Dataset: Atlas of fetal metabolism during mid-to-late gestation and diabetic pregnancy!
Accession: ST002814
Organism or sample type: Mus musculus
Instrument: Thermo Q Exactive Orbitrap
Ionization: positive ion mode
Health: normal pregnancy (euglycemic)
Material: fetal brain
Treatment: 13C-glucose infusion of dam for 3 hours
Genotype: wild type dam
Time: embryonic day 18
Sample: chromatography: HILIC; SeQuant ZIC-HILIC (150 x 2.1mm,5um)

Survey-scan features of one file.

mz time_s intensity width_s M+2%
811.8006 993 2.4e4 14 -
926.7839 993 2.3e4 17 -
789.8193 993 2.3e4 17 -
853.7926 993 2.1e4 21 -
486.8380 993 2.1e4 21 -
579.8636 993 2.0e4 21 -
937.7746 993 1.9e4 14 -
530.8300 993 1.8e4 17 -
128.9367 993 1.8e4 31 -
895.7836 993 1.8e4 14 -
862.8110 993 1.7e4 21 -
873.8022 993 1.7e4 14 -
946.7940 993 1.6e4 21 -
559.8546 993 1.6e4 14 -
831.8100 993 1.6e4 14 -
212.0329 993 1.6e4 81 -
780.8000 993 1.5e4 14 -
358.8919 993 1.5e4 21 -
696.8181 993 1.5e4 14 -
979.7658 993 1.3e4 14 -
760.7913 993 1.3e4 21 -
915.7932 993 1.3e4 14 -
990.7572 993 1.1e4 14 -
636.7918 993 1.1e4 17 -
612.8361 993 1.1e4 14 -
864.7819 993 1.0e4 14 -
517.8639 993 9.8e3 14 -
928.7547 993 9.5e3 14 -
675.3387 993 8.8e3 14 -
720.7738 993 8.0e3 17 -
707.8098 993 7.4e3 14 -
177.0545 993 5.5e3 219 -
253.1795 993 5.2e3 98 -
358.9175 997 1.1e5 28 -
252.9277 997 5.3e4 28 -
128.9919 997 2.8e4 24 -
128.9690 997 2.6e4 28 -
906.7739 997 2.6e4 21 -
208.9382 997 2.5e4 34 -
698.7924 997 2.4e4 24 -
